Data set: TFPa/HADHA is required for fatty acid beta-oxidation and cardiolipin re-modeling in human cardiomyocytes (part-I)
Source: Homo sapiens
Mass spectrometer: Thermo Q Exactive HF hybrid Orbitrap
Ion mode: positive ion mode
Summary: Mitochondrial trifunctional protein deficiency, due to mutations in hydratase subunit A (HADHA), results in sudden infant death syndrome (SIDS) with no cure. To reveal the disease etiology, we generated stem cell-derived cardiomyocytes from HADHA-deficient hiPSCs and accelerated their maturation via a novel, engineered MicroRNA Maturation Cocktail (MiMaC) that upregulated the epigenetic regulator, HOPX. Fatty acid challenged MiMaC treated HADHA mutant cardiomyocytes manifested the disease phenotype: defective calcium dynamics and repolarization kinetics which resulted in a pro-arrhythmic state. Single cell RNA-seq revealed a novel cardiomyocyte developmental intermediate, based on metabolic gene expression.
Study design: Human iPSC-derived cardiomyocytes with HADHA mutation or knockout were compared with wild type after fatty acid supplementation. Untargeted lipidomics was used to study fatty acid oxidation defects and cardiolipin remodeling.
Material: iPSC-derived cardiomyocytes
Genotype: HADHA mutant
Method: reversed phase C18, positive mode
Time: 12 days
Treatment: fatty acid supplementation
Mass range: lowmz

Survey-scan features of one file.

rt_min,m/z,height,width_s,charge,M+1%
3.02,302.144,1.2e6,8,1,11
3.02,216.923,3.8e5,7,-,-
3.02,464.316,2.7e5,5,1,41
3.02,211.194,2.2e5,6,-,-
3.03,667.479,2.4e5,2,1,36
3.03,340.394,2.3e5,2,-,-
3.03,225.209,2.1e5,6,-,-
3.03,135.084,3.1e5,2,-,-
3.04,339.287,1.1e6,2,1,16
3.04,395.277,6.0e5,3,1,23
3.04,466.410,3.2e5,2,-,-
3.04,645.465,2.8e5,2,2,89
3.05,623.452,4.1e5,2,2,50
3.05,164.930,2.6e5,7,-,-
3.05,323.197,2.2e5,7,-,-
3.06,601.439,4.1e5,2,2,79
3.06,683.347,3.6e5,2,1,43
3.06,317.115,3.0e5,7,1,22
3.06,422.384,2.3e5,3,-,-
3.07,450.379,2.9e5,3,1,33
3.07,455.334,1.7e6,3,1,25
3.07,579.426,5.2e5,2,2,51
3.07,431.313,4.0e5,2,-,-
3.08,557.413,3.6e5,2,2,59
3.08,188.055,3.1e5,11,-,-
3.08,226.951,2.5e5,10,-,-
3.08,378.358,2.2e5,2,-,-
3.10,135.084,3.2e5,4,-,-
3.10,537.210,2.5e5,3,-,-
3.10,513.386,2.3e5,2,-,-
3.11,654.332,1.1e6,2,1,32
3.11,560.400,4.8e5,2,1,31
3.11,387.279,4.8e5,2,-,-
3.12,156.113,1.3e6,127,-,-
3.12,724.410,5.6e5,2,1,45
3.12,682.363,3.3e5,2,-,-
3.12,140.068,2.7e5,4,-,-
3.13,637.305,2.1e6,2,1,35
3.13,443.348,1.3e6,3,1,25
3.13,265.252,4.1e5,3,-,-
3.13,350.254,3.9e5,44,-,-
3.13,489.280,2.0e6,4,1,27
3.13,486.415,1.0e6,3,1,27
3.13,500.431,8.5e5,4,1,38
3.13,597.165,4.0e5,3,-,-
3.13,506.270,3.9e5,4,-,-
3.13,472.400,3.9e5,3,-,-
3.13,595.168,3.8e5,3,-,-
3.13,483.263,3.8e5,4,1,51
3.13,541.248,3.6e5,4,-,-
3.13,405.319,3.1e5,3,-,-
3.13,551.250,3.1e5,2,-,-
3.13,935.511,2.8e5,3,-,-
3.15,233.112,3.6e5,4,-,-
3.16,163.133,3.2e6,41,-,-
3.17,332.293,2.9e5,2,-,-
3.17,355.368,2.2e5,2,-,-
3.18,401.342,2.8e5,2,-,-
3.18,317.115,2.5e5,5,-,-
3.19,435.322,2.7e5,4,-,-
3.20,717.459,3.4e5,2,-,-
3.20,164.930,2.1e5,4,-,-
3.20,302.144,1.1e6,5,1,11
3.20,216.923,3.5e5,5,-,-
3.20,668.465,2.7e5,2,1,42
3.20,226.951,2.5e5,6,-,-
3.21,449.399,2.9e5,2,1,16
3.22,362.342,4.6e5,2,-,-
3.22,135.084,3.7e5,10,-,-
3.23,129.102,6.7e5,12,-,-
3.23,718.253,3.2e5,2,1,36
3.23,576.417,3.0e5,2,-,-
3.23,534.370,3.0e5,2,-,-
3.23,489.313,2.0e6,2,1,32
3.23,397.271,1.2e6,3,1,25
3.23,236.168,1.2e6,6,1,9
3.23,140.068,9.4e5,2,-,-
3.23,511.294,6.3e5,2,-,-
3.23,506.339,5.9e5,2,-,-
3.23,365.323,4.7e5,2,-,-
3.23,791.547,4.0e5,2,1,47
3.23,770.534,2.3e5,1,-,-
3.24,267.268,5.8e5,3,-,-
3.24,747.593,5.4e5,2,1,39
3.24,801.576,4.2e5,2,1,67
3.24,389.269,2.4e5,3,-,-
3.25,439.256,4.7e5,3,1,31
3.26,449.285,6.7e5,4,-,-
3.26,420.290,6.0e5,3,-,-
3.26,352.248,3.4e5,11,1,35
3.26,511.361,2.6e5,3,-,-
3.27,336.326,3.1e6,2,1,21
3.27,568.379,3.1e5,4,1,53
3.27,381.384,2.9e5,2,-,-
3.28,256.227,1.6e6,2,1,15
3.28,459.415,8.8e5,2,1,29
3.28,254.211,5.2e5,2,-,-
3.28,358.308,4.5e5,2,-,-
3.28,298.274,3.6e5,2,-,-
3.28,501.463,3.2e5,2,-,-
